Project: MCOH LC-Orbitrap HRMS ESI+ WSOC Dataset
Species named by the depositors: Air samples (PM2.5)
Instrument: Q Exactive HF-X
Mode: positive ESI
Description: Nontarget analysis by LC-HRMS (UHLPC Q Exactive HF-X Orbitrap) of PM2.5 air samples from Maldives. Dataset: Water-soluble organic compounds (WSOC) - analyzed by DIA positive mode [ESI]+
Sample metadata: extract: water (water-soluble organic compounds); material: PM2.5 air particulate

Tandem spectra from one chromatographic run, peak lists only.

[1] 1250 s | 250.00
HIGH at m/z 62.9819 / 128.9535 / 149.0234.
MID at m/z 55.0545 / 57.0702 / 59.0606 / 65.0387 / 79.0590 / 81.0772 / 91.0594 / 95.0535 / 95.0898 / 114.0914 / 227.1753.

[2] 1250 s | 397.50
HIGH at m/z 137.0085 / 152.0193 / 153.0034.
MID at m/z 57.0701 / 71.0856 / 75.0284 / 89.0658 / 114.0914 / 118.9980 / 133.0859 / 134.0088 / 170.0299 / 177.1122 / 363.2681.

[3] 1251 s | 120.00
HIGH at m/z 59.0494 / 100.0791.
MID at m/z 55.0545 / 58.0290 / 58.0654 / 59.0732 / 62.9292 / 62.9819 / 65.0387 / 67.0543 / 69.0700 / 79.0590 / 91.0594 / 98.9875.

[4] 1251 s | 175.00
HIGH at m/z 62.9292 / 65.0387 / 83.0930 / 121.0284 / 138.9927 / 149.0233 / 163.0389.
MID at m/z 55.0545 / 62.9819 / 63.0231 / 64.9274 / 121.0396 / 135.0440 / 140.9909.

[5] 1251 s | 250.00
HIGH at m/z 62.9819 / 128.9535 / 149.0233.
MID at m/z 55.0545 / 57.0701 / 59.0606 / 65.0387 / 69.0700 / 79.0590 / 81.0772 / 91.0594 / 95.0898 / 114.0913 / 227.1753.

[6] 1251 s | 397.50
HIGH at m/z 137.0084 / 152.0193 / 153.0033.
MID at m/z 57.0701 / 59.0606 / 71.0856 / 75.0283 / 89.0657 / 114.0913 / 118.9979 / 133.0858 / 134.0087 / 170.0298 / 177.1121.

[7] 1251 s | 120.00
HIGH at m/z 59.0494 / 100.0791.
MID at m/z 55.0546 / 58.0290 / 58.0654 / 59.0732 / 62.9819 / 65.0387 / 67.0544 / 69.0700 / 79.0590 / 91.0594 / 98.9875 / 118.0863.

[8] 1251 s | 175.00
HIGH at m/z 62.9292 / 65.0387 / 121.0284 / 138.9927 / 149.0233 / 163.0388.
MID at m/z 55.0545 / 62.9819 / 63.0231 / 64.9274 / 83.0930 / 95.0534 / 121.0396 / 135.0440.

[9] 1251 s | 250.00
HIGH at m/z 62.9819 / 128.9535 / 149.0234.
MID at m/z 55.0546 / 57.0702 / 59.0606 / 65.0387 / 69.0700 / 79.0590 / 81.0772 / 91.0594 / 96.0851 / 114.0914 / 227.1754.

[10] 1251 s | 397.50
HIGH at m/z 137.0084 / 152.0193 / 153.0033.
MID at m/z 57.0701 / 59.0606 / 75.0284 / 89.0657 / 114.0914 / 118.9979 / 133.0859 / 134.0087 / 160.0244 / 170.0299 / 177.1121.

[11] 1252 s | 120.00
HIGH at m/z 59.0494 / 100.0791.
MID at m/z 55.0545 / 58.0290 / 58.0654 / 59.0732 / 62.9292 / 62.9819 / 65.0387 / 67.0543 / 69.0699 / 79.0590 / 91.0594 / 98.9875.

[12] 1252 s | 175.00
HIGH at m/z 65.0387 / 138.9927 / 149.0233 / 163.0389.
MID at m/z 55.0545 / 62.9292 / 62.9819 / 63.0231 / 83.0930 / 91.0594 / 121.0284 / 121.0396 / 135.0440 / 140.9908.

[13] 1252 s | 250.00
HIGH at m/z 62.9819 / 128.9535 / 149.0233.
MID at m/z 55.0545 / 57.0701 / 59.0606 / 65.0387 / 79.0590 / 81.0772 / 91.0594 / 95.0898 / 96.0851 / 114.0914 / 227.1753.

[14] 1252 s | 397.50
HIGH at m/z 137.0084 / 152.0193 / 153.0033.
MID at m/z 57.0701 / 59.0606 / 75.0283 / 89.0657 / 114.0913 / 118.9979 / 133.0858 / 134.0087 / 144.0295 / 160.0243 / 170.0298.

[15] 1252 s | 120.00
HIGH at m/z 59.0494 / 100.0790.
MID at m/z 55.0545 / 58.0290 / 58.0654 / 59.0732 / 62.9292 / 62.9819 / 65.0387 / 67.0543 / 69.0336 / 69.0700 / 79.0590 / 91.0594.

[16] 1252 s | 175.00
HIGH at m/z 62.9292 / 65.0387 / 83.0930 / 121.0284 / 138.9927 / 149.0233 / 163.0388.
MID at m/z 55.0545 / 62.9819 / 63.0231 / 72.0444 / 95.0534 / 121.0395 / 135.0440.

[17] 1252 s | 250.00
HIGH at m/z 62.9819 / 128.9534 / 149.0233.
MID at m/z 55.0545 / 57.0701 / 59.0606 / 65.0387 / 79.0590 / 81.0772 / 91.0594 / 95.0898 / 96.0851 / 114.0914 / 227.1753.

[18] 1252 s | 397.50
HIGH at m/z 137.0084 / 152.0193 / 153.0033.
MID at m/z 57.0701 / 59.0606 / 75.0283 / 89.0657 / 114.0913 / 118.9979 / 133.0859 / 134.0087 / 144.0295 / 160.0243 / 170.0299.

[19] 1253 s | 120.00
HIGH at m/z 59.0494 / 100.0791.
MID at m/z 55.0545 / 58.0290 / 58.0654 / 59.0732 / 62.9292 / 62.9819 / 65.0387 / 67.0543 / 69.0699 / 79.0590 / 91.0594 / 98.9875.

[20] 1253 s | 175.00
HIGH at m/z 62.9292 / 65.0387 / 83.0930 / 121.0284 / 138.9927 / 149.0233 / 163.0389.
MID at m/z 55.0545 / 62.9819 / 63.0231 / 64.9274 / 121.0396 / 135.0440 / 140.9909.

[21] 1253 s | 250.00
HIGH at m/z 62.9819 / 128.9534 / 149.0233.
MID at m/z 55.0545 / 57.0701 / 59.0606 / 65.0387 / 79.0590 / 81.0772 / 91.0594 / 95.0898 / 96.0851 / 114.0913 / 227.1752.

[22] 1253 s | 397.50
HIGH at m/z 137.0084 / 152.0193 / 153.0033.
MID at m/z 57.0701 / 59.0606 / 75.0283 / 89.0657 / 114.0913 / 118.9979 / 133.0858 / 134.0087 / 144.0295 / 160.0243 / 170.0299.

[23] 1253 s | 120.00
HIGH at m/z 59.0494 / 100.0791.
MID at m/z 55.0545 / 58.0290 / 58.0654 / 59.0732 / 62.9819 / 65.0387 / 67.0543 / 69.0336 / 69.0700 / 79.0590 / 91.0594 / 98.9875.

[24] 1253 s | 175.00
HIGH at m/z 65.0387 / 121.0284 / 138.9927 / 149.0233 / 163.0389.
MID at m/z 55.0545 / 62.9292 / 62.9819 / 63.0231 / 72.0444 / 83.0930 / 95.0534 / 121.0396 / 135.0440.

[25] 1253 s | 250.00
HIGH at m/z 62.9819 / 128.9534 / 149.0233.
MID at m/z 55.0545 / 57.0701 / 59.0606 / 65.0387 / 79.0590 / 81.0772 / 91.0594 / 95.0898 / 96.0851 / 114.0914 / 227.1752.

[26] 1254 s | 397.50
HIGH at m/z 137.0084 / 152.0193 / 153.0033.
MID at m/z 59.0606 / 75.0283 / 89.0657 / 114.0913 / 118.9979 / 128.9534 / 134.0087 / 155.0189 / 160.0243 / 170.0299 / 171.0139.

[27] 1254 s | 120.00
HIGH at m/z 59.0494 / 100.0790.
MID at m/z 55.0545 / 58.0290 / 58.0654 / 59.0732 / 62.9292 / 62.9819 / 65.0387 / 67.0543 / 69.0699 / 79.0590 / 91.0594 / 98.9875.

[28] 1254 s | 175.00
HIGH at m/z 62.9292 / 62.9819 / 65.0387 / 83.0930 / 121.0284 / 138.9927 / 149.0233 / 163.0388.
MID at m/z 55.0545 / 63.0231 / 64.9274 / 95.0534 / 121.0395 / 135.0440.

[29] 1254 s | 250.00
HIGH at m/z 62.9819 / 128.9534 / 149.0233.
MID at m/z 55.0545 / 57.0701 / 59.0606 / 65.0387 / 79.0590 / 81.0772 / 91.0594 / 95.0898 / 96.0851 / 114.0913 / 227.1752.

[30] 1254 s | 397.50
HIGH at m/z 137.0084 / 152.0192 / 153.0033.
MID at m/z 59.0606 / 75.0283 / 89.0657 / 114.0913 / 118.9979 / 134.0087 / 144.0294 / 155.0189 / 160.0243 / 170.0298 / 171.0139.

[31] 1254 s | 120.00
HIGH at m/z 59.0494 / 100.0791.
MID at m/z 55.0545 / 58.0290 / 58.0654 / 59.0732 / 62.9292 / 62.9819 / 65.0387 / 67.0543 / 69.0700 / 79.0590 / 91.0594 / 98.9875.

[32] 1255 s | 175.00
HIGH at m/z 62.9292 / 65.0387 / 138.9927 / 149.0233 / 163.0389.
MID at m/z 55.0545 / 62.9819 / 63.0231 / 64.9274 / 83.0930 / 121.0284 / 121.0396 / 135.0440 / 140.9909.

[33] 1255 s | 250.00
HIGH at m/z 62.9819 / 65.0387 / 128.9534 / 149.0233 / 227.1752.
MID at m/z 55.0545 / 57.0701 / 59.0606 / 79.0590 / 81.0772 / 91.0594 / 95.0898 / 96.0851 / 114.0913.

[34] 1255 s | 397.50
HIGH at m/z 137.0084 / 152.0193 / 153.0033.
MID at m/z 59.0606 / 75.0283 / 89.0657 / 114.0914 / 118.9979 / 128.9534 / 134.0087 / 144.0295 / 155.0190 / 170.0299 / 171.0139.

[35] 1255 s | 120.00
HIGH at m/z 59.0494 / 100.0790.
MID at m/z 55.0545 / 58.0290 / 58.0654 / 59.0732 / 62.9292 / 62.9819 / 65.0387 / 67.0543 / 69.0700 / 79.0590 / 98.9875 / 118.0862.

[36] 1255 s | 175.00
HIGH at m/z 62.9292 / 65.0387 / 121.0284 / 138.9927 / 149.0233 / 163.0389.
MID at m/z 55.0545 / 62.9819 / 63.0231 / 64.9274 / 83.0930 / 121.0396 / 135.0440 / 140.9909.

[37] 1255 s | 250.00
HIGH at m/z 62.9819 / 128.9535 / 149.0233 / 227.1753.
MID at m/z 55.0545 / 57.0701 / 59.0606 / 65.0387 / 79.0590 / 81.0772 / 91.0594 / 95.0898 / 96.0851 / 114.0914.

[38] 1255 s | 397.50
HIGH at m/z 137.0084 / 152.0193 / 153.0033.
MID at m/z 59.0606 / 75.0283 / 114.0913 / 118.9979 / 128.9534 / 134.0087 / 144.0295 / 155.0190 / 160.0243 / 170.0299 / 171.0139.

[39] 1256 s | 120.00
HIGH at m/z 59.0494 / 100.0791.
MID at m/z 55.0545 / 58.0290 / 58.0654 / 59.0732 / 62.9292 / 62.9819 / 65.0387 / 67.0543 / 69.0699 / 79.0590 / 91.0594 / 98.9875.

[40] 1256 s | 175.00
HIGH at m/z 62.9292 / 62.9819 / 65.0387 / 83.0930 / 121.0284 / 138.9927 / 149.0233 / 163.0388.
MID at m/z 55.0545 / 63.0231 / 64.9274 / 121.0396 / 135.0440 / 140.9908.

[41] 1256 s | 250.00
HIGH at m/z 62.9819 / 128.9534 / 149.0233.
MID at m/z 55.0545 / 57.0701 / 59.0606 / 65.0387 / 69.0700 / 79.0590 / 81.0772 / 91.0594 / 96.0851 / 114.0914 / 227.1753.

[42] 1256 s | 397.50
HIGH at m/z 137.0084 / 152.0193 / 153.0033.
MID at m/z 59.0606 / 75.0283 / 98.9875 / 114.0913 / 118.9979 / 128.9534 / 134.0087 / 155.0189 / 160.0243 / 170.0299 / 171.0139.

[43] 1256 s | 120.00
HIGH at m/z 59.0494 / 100.0791.
MID at m/z 55.0545 / 58.0290 / 58.0654 / 59.0732 / 62.9292 / 62.9819 / 65.0387 / 67.0544 / 69.0700 / 79.0590 / 91.0595 / 98.9876.

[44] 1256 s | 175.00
HIGH at m/z 62.9292 / 62.9819 / 65.0387 / 83.0930 / 121.0284 / 138.9927 / 149.0234 / 163.0389.
MID at m/z 55.0545 / 63.0231 / 64.9274 / 91.0594 / 135.0440 / 140.9909.

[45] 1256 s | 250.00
HIGH at m/z 62.9819 / 128.9535 / 149.0233 / 227.1753.
MID at m/z 55.0545 / 57.0701 / 59.0606 / 65.0387 / 69.0700 / 81.0772 / 91.0594 / 95.0898 / 96.0851 / 114.0914.

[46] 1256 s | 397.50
HIGH at m/z 137.0084 / 152.0193 / 153.0033.
MID at m/z 59.0606 / 75.0283 / 98.9875 / 114.0913 / 118.9979 / 128.9534 / 134.0087 / 149.0233 / 155.0190 / 170.0299 / 171.0139.

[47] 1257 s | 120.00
HIGH at m/z 59.0494 / 98.9875 / 100.0791.
MID at m/z 55.0545 / 58.0290 / 58.0654 / 59.0732 / 62.9292 / 62.9819 / 65.0387 / 67.0544 / 69.0700 / 79.0590 / 91.0594.

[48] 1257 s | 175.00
HIGH at m/z 62.9292 / 62.9819 / 65.0387 / 83.0930 / 121.0284 / 138.9926 / 149.0233 / 163.0388.
MID at m/z 55.0545 / 63.0231 / 64.9274 / 95.0534 / 135.0439 / 140.9908.

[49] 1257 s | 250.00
HIGH at m/z 62.9819 / 128.9534 / 149.0233 / 227.1752.
MID at m/z 55.0545 / 57.0701 / 59.0606 / 65.0387 / 79.0590 / 81.0772 / 91.0594 / 95.0898 / 96.0851 / 114.0914.

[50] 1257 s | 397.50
HIGH at m/z 137.0085 / 152.0193 / 153.0033.
MID at m/z 59.0606 / 69.0700 / 75.0284 / 98.9875 / 114.0913 / 118.9980 / 128.9534 / 134.0087 / 149.0233 / 170.0299 / 171.0139.

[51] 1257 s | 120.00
HIGH at m/z 59.0494 / 98.9875 / 100.0791.
MID at m/z 55.0546 / 58.0290 / 58.0654 / 59.0732 / 62.9292 / 62.9819 / 65.0387 / 67.0544 / 69.0700 / 79.0590 / 91.0594.

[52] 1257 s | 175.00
HIGH at m/z 62.9292 / 65.0387 / 138.9927 / 149.0233 / 163.0389.
MID at m/z 55.0545 / 62.9819 / 63.0231 / 64.9274 / 83.0930 / 121.0284 / 121.0396 / 135.0440 / 140.9909.

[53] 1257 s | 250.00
HIGH at m/z 62.9819 / 128.9535 / 149.0234 / 227.1753.
MID at m/z 55.0546 / 57.0702 / 59.0606 / 65.0387 / 69.0700 / 79.0590 / 81.0773 / 91.0594 / 96.0851 / 114.0914.

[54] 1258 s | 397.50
HIGH at m/z 137.0085 / 152.0193 / 153.0034.
MID at m/z 59.0606 / 75.0284 / 98.9875 / 114.0914 / 118.9980 / 128.9535 / 134.0087 / 155.0190 / 160.0244 / 170.0299 / 171.0139.

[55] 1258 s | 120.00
HIGH at m/z 59.0494 / 100.0791.
MID at m/z 55.0545 / 58.0290 / 58.0654 / 59.0732 / 62.9292 / 62.9819 / 65.0387 / 69.0700 / 79.0590 / 91.0594 / 98.9875 / 118.0863.

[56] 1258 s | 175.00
HIGH at m/z 62.9292 / 65.0387 / 138.9927 / 149.0233.
MID at m/z 55.0545 / 62.9819 / 63.0231 / 64.9274 / 83.0930 / 91.0594 / 121.0284 / 135.0440 / 140.9909 / 163.0389.

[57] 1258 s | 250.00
HIGH at m/z 62.9819 / 128.9535 / 149.0234 / 227.1753.
MID at m/z 55.0545 / 57.0702 / 59.0606 / 65.0387 / 69.0700 / 79.0590 / 81.0772 / 91.0594 / 95.0898 / 114.0914.

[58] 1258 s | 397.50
HIGH at m/z 137.0085 / 152.0193 / 153.0033.
MID at m/z 59.0606 / 75.0284 / 98.9875 / 114.0913 / 118.9979 / 128.9534 / 134.0087 / 149.0233 / 155.0189 / 170.0299 / 171.0139.

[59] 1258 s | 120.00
HIGH at m/z 59.0494 / 100.0790.
MID at m/z 55.0545 / 58.0290 / 58.0654 / 59.0732 / 62.9292 / 62.9819 / 65.0387 / 67.0543 / 69.0699 / 79.0590 / 98.9875 / 118.0862.

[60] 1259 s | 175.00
HIGH at m/z 62.9292 / 62.9819 / 65.0387 / 83.0930 / 121.0284 / 138.9927 / 149.0233 / 163.0389.
MID at m/z 55.0545 / 63.0231 / 64.9274 / 121.0396 / 135.0440 / 140.9909.

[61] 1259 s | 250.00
HIGH at m/z 62.9819 / 128.9534 / 149.0233 / 227.1752.
MID at m/z 55.0545 / 57.0701 / 59.0606 / 65.0387 / 81.0772 / 91.0594 / 95.0898 / 96.0851 / 114.0913 / 164.9205.

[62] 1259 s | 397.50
HIGH at m/z 137.0085 / 152.0193 / 153.0034.
MID at m/z 59.0606 / 69.0700 / 75.0284 / 114.0914 / 118.9979 / 128.9534 / 134.0087 / 149.0233 / 155.0190 / 170.0299 / 171.0139.

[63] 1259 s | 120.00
HIGH at m/z 59.0494 / 100.0791.
MID at m/z 55.0545 / 58.0290 / 58.0654 / 59.0732 / 62.9819 / 65.0387 / 67.0543 / 69.0700 / 79.0590 / 91.0594 / 98.9875 / 118.0863.

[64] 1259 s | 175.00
HIGH at m/z 62.9292 / 65.0387 / 138.9927 / 149.0233 / 163.0389.
MID at m/z 55.0545 / 62.9819 / 63.0231 / 64.9274 / 83.0930 / 91.0594 / 121.0284 / 135.0440 / 140.9909.

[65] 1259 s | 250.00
HIGH at m/z 62.9819 / 128.9535 / 149.0233 / 227.1753.
MID at m/z 55.0545 / 57.0701 / 59.0606 / 65.0387 / 79.0590 / 81.0772 / 91.0594 / 95.0898 / 96.0851 / 114.0914.

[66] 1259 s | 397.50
HIGH at m/z 137.0085 / 152.0193 / 153.0034.
MID at m/z 57.0701 / 59.0606 / 69.0700 / 75.0284 / 89.0658 / 114.0914 / 118.9980 / 128.9534 / 134.0087 / 170.0299 / 171.0140.

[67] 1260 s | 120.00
HIGH at m/z 59.0494 / 100.0791.
MID at m/z 55.0545 / 58.0290 / 58.0654 / 59.0732 / 62.9292 / 62.9819 / 65.0387 / 67.0544 / 69.0700 / 79.0590 / 91.0594 / 98.9875.

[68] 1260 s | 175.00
HIGH at m/z 62.9292 / 65.0387 / 149.0233.
MID at m/z 55.0545 / 62.9819 / 63.0231 / 64.9274 / 72.0444 / 83.0930 / 91.0594 / 121.0285 / 135.0440 / 138.9927 / 163.0389.

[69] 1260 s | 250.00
HIGH at m/z 62.9819 / 128.9534 / 149.0233 / 227.1753.
MID at m/z 55.0545 / 57.0701 / 59.0606 / 65.0387 / 81.0772 / 91.0594 / 95.0898 / 96.0851 / 114.0913 / 164.9205.

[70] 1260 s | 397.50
HIGH at m/z 137.0085 / 152.0193 / 153.0034.
MID at m/z 57.0701 / 59.0606 / 69.0700 / 75.0284 / 89.0658 / 114.0914 / 118.9980 / 128.9534 / 133.0859 / 170.0299 / 171.0139.

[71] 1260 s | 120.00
HIGH at m/z 59.0494 / 100.0791.
MID at m/z 55.0545 / 58.0290 / 58.0654 / 59.0732 / 62.9819 / 65.0387 / 67.0543 / 69.0336 / 69.0700 / 79.0590 / 91.0594 / 98.9875.

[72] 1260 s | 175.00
HIGH at m/z 62.9819 / 65.0387 / 83.0930 / 121.0284 / 138.9927 / 149.0234 / 163.0389.
MID at m/z 55.0545 / 62.9292 / 63.0231 / 95.0535 / 121.0396 / 135.0440 / 140.9909.

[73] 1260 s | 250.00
HIGH at m/z 62.9819 / 128.9535 / 149.0233 / 227.1753.
MID at m/z 55.0545 / 57.0701 / 59.0606 / 65.0387 / 79.0590 / 81.0772 / 91.0594 / 96.0851 / 114.0914 / 164.9205.

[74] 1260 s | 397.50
HIGH at m/z 89.0657 / 137.0085 / 152.0193 / 153.0033.
MID at m/z 57.0701 / 59.0606 / 69.0700 / 75.0283 / 114.0913 / 118.9979 / 128.9534 / 133.0859 / 170.0299 / 171.0139.

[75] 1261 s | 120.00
HIGH at m/z 59.0494 / 100.0791.
MID at m/z 55.0545 / 58.0290 / 58.0654 / 59.0732 / 62.9292 / 62.9819 / 65.0387 / 67.0544 / 69.0700 / 79.0590 / 91.0594 / 98.9875.

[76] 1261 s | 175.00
HIGH at m/z 62.9292 / 62.9819 / 65.0387 / 83.0930 / 121.0285 / 138.9927 / 149.0233 / 163.0389.
MID at m/z 55.0545 / 63.0231 / 95.0534 / 121.0396 / 135.0440 / 140.9909.

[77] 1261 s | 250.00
HIGH at m/z 62.9819 / 128.9534 / 149.0233.
MID at m/z 55.0545 / 57.0701 / 59.0606 / 65.0387 / 81.0772 / 91.0594 / 95.0534 / 95.0898 / 114.0914 / 164.9205 / 227.1753.

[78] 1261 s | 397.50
HIGH at m/z 59.0606 / 89.0657 / 133.0858 / 137.0084 / 152.0192 / 153.0033.
MID at m/z 57.0701 / 69.0699 / 71.0855 / 75.0283 / 114.0913 / 118.9979 / 128.9534 / 170.0298.

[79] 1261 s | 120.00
HIGH at m/z 59.0494 / 100.0791.
MID at m/z 55.0545 / 58.0290 / 58.0654 / 59.0732 / 62.9292 / 62.9819 / 65.0387 / 67.0544 / 69.0700 / 79.0590 / 91.0594 / 98.9876.

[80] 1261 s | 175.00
HIGH at m/z 62.9292 / 62.9819 / 65.0387 / 83.0930 / 121.0284 / 138.9927 / 149.0233 / 163.0389.
MID at m/z 55.0545 / 63.0231 / 64.9274 / 91.0594 / 135.0440 / 140.9909.

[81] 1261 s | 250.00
HIGH at m/z 62.9819 / 128.9534 / 149.0233 / 227.1752.
MID at m/z 55.0545 / 57.0701 / 59.0606 / 65.0387 / 81.0772 / 91.0594 / 95.0898 / 96.0851 / 114.0913 / 164.9205.

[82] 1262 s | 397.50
HIGH at m/z 89.0657 / 114.0913 / 133.0859 / 137.0085 / 152.0193 / 153.0033.
MID at m/z 57.0701 / 59.0606 / 69.0699 / 71.0856 / 75.0283 / 118.9979 / 128.9534 / 170.0299.

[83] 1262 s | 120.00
HIGH at m/z 59.0494 / 100.0791.
MID at m/z 55.0545 / 58.0290 / 58.0654 / 59.0732 / 62.9292 / 62.9819 / 65.0387 / 67.0544 / 69.0700 / 79.0590 / 91.0594 / 98.9875.

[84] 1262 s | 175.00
HIGH at m/z 62.9292 / 62.9819 / 65.0387 / 83.0930 / 121.0284 / 138.9927 / 149.0233 / 163.0389.
MID at m/z 55.0545 / 63.0231 / 64.9274 / 91.0594 / 135.0440 / 140.9909.

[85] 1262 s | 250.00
HIGH at m/z 62.9819 / 128.9534 / 149.0233 / 227.1753.
MID at m/z 55.0545 / 57.0701 / 59.0606 / 65.0387 / 79.0590 / 81.0772 / 91.0594 / 96.0851 / 114.0914 / 164.9205.

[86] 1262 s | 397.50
HIGH at m/z 89.0657 / 133.0858 / 137.0084 / 153.0033.
MID at m/z 57.0701 / 59.0606 / 71.0855 / 75.0283 / 114.0913 / 118.9979 / 128.9534 / 152.0193 / 170.0298 / 195.1226.

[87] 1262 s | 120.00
HIGH at m/z 59.0494 / 100.0791.
MID at m/z 55.0545 / 58.0290 / 58.0654 / 59.0732 / 62.9292 / 62.9819 / 65.0387 / 67.0544 / 69.0700 / 79.0590 / 91.0594 / 98.9875.

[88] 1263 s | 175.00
HIGH at m/z 62.9292 / 62.9819 / 65.0387 / 83.0930 / 121.0284 / 138.9927 / 149.0233 / 163.0389.
MID at m/z 55.0545 / 63.0231 / 64.9274 / 91.0594 / 135.0440 / 140.9909.

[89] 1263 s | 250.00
HIGH at m/z 62.9819 / 128.9535 / 149.0234 / 227.1753.
MID at m/z 55.0545 / 57.0702 / 59.0606 / 65.0387 / 79.0590 / 81.0773 / 91.0594 / 95.0899 / 114.0914 / 164.9205.

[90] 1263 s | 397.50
HIGH at m/z 89.0658 / 133.0859.
MID at m/z 57.0701 / 59.0606 / 69.0700 / 71.0856 / 114.0914 / 118.9980 / 128.9535 / 137.0085 / 152.0193 / 153.0034 / 177.1122 / 195.1227.

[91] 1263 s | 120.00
HIGH at m/z 59.0494 / 100.0790.
MID at m/z 55.0545 / 58.0290 / 58.0654 / 59.0732 / 62.9819 / 65.0387 / 67.0543 / 69.0336 / 69.0700 / 79.0590 / 98.9875 / 118.0862.
